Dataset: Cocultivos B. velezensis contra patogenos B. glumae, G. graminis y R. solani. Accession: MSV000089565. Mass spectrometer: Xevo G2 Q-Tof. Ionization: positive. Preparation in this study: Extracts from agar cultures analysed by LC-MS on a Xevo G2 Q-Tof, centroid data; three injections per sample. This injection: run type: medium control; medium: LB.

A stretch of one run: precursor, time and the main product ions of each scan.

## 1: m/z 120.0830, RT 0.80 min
strong (>30%): 77.0407 78.0376 80.0518 91.0553 103.0574
weak (<5%): 79.0423

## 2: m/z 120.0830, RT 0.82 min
strong (>30%): 77.0408 80.0516 91.0571 103.0561
medium (5-30%): 78.0375 92.0601 102.0489
weak (<5%): 118.0682

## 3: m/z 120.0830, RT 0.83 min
strong (>30%): 77.0408 91.0569 103.0568
medium (5-30%): 78.0375 80.0518 102.0460 104.0608

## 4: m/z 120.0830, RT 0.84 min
strong (>30%): 77.0410 103.0568
medium (5-30%): 78.0375 80.0514 91.0570 102.0487 118.0673 120.0837
weak (<5%): 78.0454 104.0599

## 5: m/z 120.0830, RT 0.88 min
strong (>30%): 77.0411 78.0375 80.0518 91.0571 103.0567
medium (5-30%): 102.0491 104.0585

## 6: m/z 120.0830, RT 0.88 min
strong (>30%): 77.0406 80.0518 91.0560 103.0563
medium (5-30%): 78.0379 102.0491 104.0604 118.0668

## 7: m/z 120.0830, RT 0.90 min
strong (>30%): 77.0411 78.0370 80.0516 91.0563 103.0564
medium (5-30%): 102.0484 118.0675

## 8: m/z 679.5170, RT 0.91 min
strong (>30%): 100.1148 209.1680 210.1532 679.5158
medium (5-30%): 139.0903 182.1574 211.1547 226.1944 227.1789 228.1646 309.2572 326.2859 336.2310 337.2234 343.3132 435.3392 436.3265 452.3624 453.3506 552.4502 661.5042
weak (<5%): 111.0468 128.0727 140.0724 327.2875 335.2462 662.5189

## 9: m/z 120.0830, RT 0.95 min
strong (>30%): 77.0409 78.0369 80.0513 91.0560 103.0562
medium (5-30%): 93.0617 96.0480 102.0400 118.0692
weak (<5%): 65.0429

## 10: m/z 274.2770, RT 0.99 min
strong (>30%): 70.0685 84.0473 84.0846 88.0785 102.0945 106.0860 120.0843 256.2694 274.2739
medium (5-30%): 69.0726 71.0664 72.9438 77.0482 79.0564 91.0572 93.0742 100.0750 103.0556 107.0536 121.0868 122.0654 130.0712 130.9134 132.9081 133.9187 134.0635 148.0766 149.1225 150.9160 154.1304 167.9168 169.0889 182.1583 212.2335 221.8997 261.1436

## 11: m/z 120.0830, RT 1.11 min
strong (>30%): 77.0411
medium (5-30%): 77.0946 78.0363 91.0579 95.0675 103.0578 118.0685
weak (<5%): 80.0508 93.0599

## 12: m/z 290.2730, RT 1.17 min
strong (>30%): 242.2495
medium (5-30%): 243.2535 290.2742
weak (<5%): 138.9703

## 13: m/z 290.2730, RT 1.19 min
strong (>30%): 242.2520
medium (5-30%): 118.0907 130.0645 132.0858 141.1152 166.0261 166.0989 210.2165 243.2466 243.7955
weak (<5%): 117.0648

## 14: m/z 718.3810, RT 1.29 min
strong (>30%): 149.0244 193.0517 385.0988 429.1232 473.1471
medium (5-30%): 149.0040 155.0743 227.1121 279.0826 341.0725 369.0957 386.0862 430.1292 474.1292 474.1488 475.1631
weak (<5%): 177.0487 261.1708

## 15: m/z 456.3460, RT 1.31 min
strong (>30%): 170.1559 182.1548 198.1527 210.1534
medium (5-30%): 99.0773 100.0786 100.1154 110.0636 111.0364 111.0477 140.0678 162.0512 163.1137 171.1575 183.1643 209.1709 227.1762 259.2055 336.2341 441.0619
weak (<5%): 87.0441 112.0785 119.0381 156.1456 210.1944

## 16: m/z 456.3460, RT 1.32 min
strong (>30%): 170.1569 182.1548 210.1552
medium (5-30%): 82.0645 100.0777 100.1149 111.0468 128.0755 140.0708 152.1483 156.1422 171.1608 183.1619 194.7686 198.1517 209.1712
weak (<5%): 85.0633 88.1133 110.0631 112.0503 199.1576 211.1465

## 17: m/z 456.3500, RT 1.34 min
strong (>30%): 170.1583 182.1571 198.1505 210.1537
medium (5-30%): 83.0494 88.1182 100.0808 100.1143 101.0864 111.0461 137.0720 171.1620 192.1392 199.1562 209.1670 211.1560
weak (<5%): 88.1104 147.9994 152.0619 193.1042 210.1323 400.1417

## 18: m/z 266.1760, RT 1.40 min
strong (>30%): 136.0633
medium (5-30%): 67.0280 109.0535 119.0376 132.9067 136.9974 150.9184 167.8725
weak (<5%): 121.0891 137.0621

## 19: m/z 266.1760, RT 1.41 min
strong (>30%): 119.0428 136.0644
medium (5-30%): 83.0881 88.0228 91.0587 94.0399 110.0703 129.0685 131.0538 132.9056 137.0679 167.8750 185.1288 185.8834 187.8864 195.1124 208.1127 236.1497
weak (<5%): 83.0576 83.0642 84.0422 94.0644 119.0701 150.9177 170.0960 223.1503 228.2379 254.1907 257.1599

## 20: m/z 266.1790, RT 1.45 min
strong (>30%): 136.0634
medium (5-30%): 119.0369 125.0964 132.9061 156.0777 156.0997 167.8789 192.1385

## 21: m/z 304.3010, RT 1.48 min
strong (>30%): 91.0565
medium (5-30%): 92.0543 98.0962 130.0456 131.0309 138.1102 148.0407 161.1288 168.0938 174.0624 182.1513 187.1100 191.1544 195.0847 204.8791
weak (<5%): 92.0630 120.0490 130.0269 137.1180 149.1121 156.0424 161.0950 198.1222 204.8605 209.8688 212.2496 218.0989 219.9624 243.9037

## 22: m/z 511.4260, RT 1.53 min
strong (>30%): 170.1562 198.1521 210.1495
medium (5-30%): 171.1540 182.1548 199.1508 209.1699 228.1613 314.2812 315.2930
weak (<5%): 252.2736 297.2587 312.2391

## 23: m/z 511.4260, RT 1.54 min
strong (>30%): 170.1576 198.1508
medium (5-30%): 88.1144 100.1153 128.0791 130.0538 152.1474 171.1607 175.1156 182.1581 197.1652 209.1679 210.1546 252.2705 296.2718 297.2465 308.2402 314.2801
weak (<5%): 199.1500 314.3021

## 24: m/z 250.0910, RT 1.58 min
strong (>30%): 222.0948
medium (5-30%): 101.0416 105.0378 116.0542 118.0701 129.0361 149.9084 152.0642 177.0742 178.0807 193.0941 194.0933 204.0836 223.0914 224.0984
weak (<5%): 165.0736 167.0823 176.0648 192.0833

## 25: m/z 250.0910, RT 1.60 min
strong (>30%): 222.0943
medium (5-30%): 101.0437 129.0383 149.9074 152.0643 165.0699 167.0867 176.0682 177.0685 178.0747 180.0810 181.0678 193.0918 204.0867 223.0965
weak (<5%): 116.0543 127.0629 128.0582 144.0489

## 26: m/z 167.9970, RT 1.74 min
strong (>30%): 109.0134 135.0169
medium (5-30%): 72.0457 77.0390 81.9893 82.9933 89.9379 92.0515 92.9834 97.0095 106.9968 108.0061 110.0174 115.0584 123.0234 124.0272 125.0206 126.0166 134.0098 136.0207 137.0141 137.0296

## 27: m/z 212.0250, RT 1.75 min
strong (>30%): 135.0168 136.0238 167.9964
medium (5-30%): 92.0516 108.0052 109.0120 110.0198 122.0088 124.0240 165.9813 168.9989 169.9928 194.0087
weak (<5%): 166.9865

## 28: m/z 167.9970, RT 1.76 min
strong (>30%): 109.0156 124.0232 135.0159 136.0220
medium (5-30%): 77.0401 90.0376 108.0064 125.0184 134.0080 137.0114 167.9956
weak (<5%): 138.0264

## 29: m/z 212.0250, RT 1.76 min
strong (>30%): 135.0158 136.0234 167.9964
medium (5-30%): 92.0514 108.0059 109.0137 110.0196 122.0078 124.0240 165.9812 168.9971
weak (<5%): 194.0125

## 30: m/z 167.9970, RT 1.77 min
strong (>30%): 109.0149 135.0162
medium (5-30%): 80.0536 108.0068 110.0053 110.0193 124.0174 134.0577 135.0074 136.0164 136.0260 137.0267 167.9978
weak (<5%): 72.0492 92.0497 107.0022
